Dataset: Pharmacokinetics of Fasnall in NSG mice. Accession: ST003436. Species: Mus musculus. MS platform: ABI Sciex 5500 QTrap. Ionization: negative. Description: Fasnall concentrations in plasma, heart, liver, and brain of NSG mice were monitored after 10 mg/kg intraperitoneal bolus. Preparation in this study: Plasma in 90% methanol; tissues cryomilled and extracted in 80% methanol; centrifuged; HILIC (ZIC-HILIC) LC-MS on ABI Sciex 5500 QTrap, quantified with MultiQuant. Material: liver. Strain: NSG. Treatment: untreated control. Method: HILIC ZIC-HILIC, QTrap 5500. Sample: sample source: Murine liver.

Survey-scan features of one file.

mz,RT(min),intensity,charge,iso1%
227.202,0.73,1.7e3,-,-
269.249,1.05,1.6e3,-,-
255.230,1.34,8.1e5,-,-
253.217,1.34,7.9e4,-,-
78.960,1.34,2.3e2,-,-
269.249,1.37,3.8e4,-,-
227.202,1.42,3.3e4,-,-
143.108,1.47,5.6e4,-,-
88.052,1.73,1.3e4,-,-
227.202,2.59,4.0e3,-,-
88.052,2.63,4.5e4,-,-
73.030,2.66,4.4e5,-,-
78.960,2.66,5.3e2,-,-
87.009,3.10,1.3e7,-,-
71.014,3.10,2.9e5,-,-
62.033,3.34,3.0e6,-,-
59.014,3.34,1.1e6,-,-
78.960,3.55,2.3e2,-,-
44.998,3.64,1.1e6,-,-
147.045,3.71,5.1e5,-,-
73.030,3.74,7.2e4,-,-
408.011,4.37,2.7e4,-,-
78.960,4.44,1.0e5,-,-
78.960,4.47,1.2e5,-,-
408.011,4.80,1.1e4,-,-
408.011,4.85,1.5e4,-,-
408.011,4.90,1.5e4,-,-
120.012,5.23,1.0e4,-,-
408.011,5.31,6.9e3,-,-
87.009,5.31,3.5e3,-,-
78.960,5.34,1.2e4,-,-
408.011,5.37,9.7e3,-,-
78.960,5.40,1.8e4,-,-
408.011,5.43,9.5e3,-,-
408.011,5.49,7.2e3,-,-
78.960,5.52,8.4e3,-,-
408.011,5.57,2.6e3,-,-
78.960,5.66,1.6e3,-,-
120.012,5.73,1.1e4,-,-
408.011,5.79,3.6e2,-,-
272.900,5.92,5.1e4,-,-
78.960,5.92,4.2e3,-,-
408.011,5.92,1.2e3,-,-
73.033,5.96,6.6e4,-,-
87.009,5.99,2.9e3,-,-
78.960,6.03,7.7e3,-,-
78.960,6.03,2.8e3,-,-
78.960,6.13,6.8e4,-,-
99.009,6.13,1.2e3,-,-
102.056,6.20,1.9e6,-,-
128.035,6.20,4.5e5,-,-
78.960,6.20,1.1e5,-,-
408.011,6.20,6.0e4,-,-
78.960,6.27,6.0e4,-,-
408.011,6.27,4.4e4,-,-
78.960,6.30,3.9e4,-,-
79.957,6.33,1.1e7,-,-
120.012,6.40,2.0e4,-,-
87.009,6.40,1.0e4,-,-
115.004,6.44,1.3e5,-,-
78.960,6.44,5.2e3,-,-
88.040,6.47,5.6e5,-,-
78.960,6.61,2.0e3,-,-
73.033,6.64,2.5e6,-,-
99.009,6.64,3.3e5,-,-
78.960,6.75,2.1e3,-,-
408.011,6.75,1.3e3,-,-
78.960,6.82,1.6e3,-,-
78.960,6.85,2.6e3,-,-
272.900,6.92,1.2e3,-,-
115.004,6.96,4.1e4,-,-
120.012,6.99,9.6e3,-,-
115.004,7.13,3.7e6,-,-
115.004,7.21,5.2e6,-,-
71.014,7.21,1.7e6,-,-
408.011,7.24,7.8e2,-,-
71.014,7.32,7.9e5,-,-
120.012,7.32,9.3e3,-,-
115.004,7.39,1.8e6,-,-
408.011,7.39,4.6e2,-,-
120.012,7.46,3.8e3,-,-
408.011,8.35,1.4e2,-,-
71.014,8.45,1.9e4,-,-
111.009,8.51,1.1e6,-,-
173.009,8.51,8.5e4,-,-
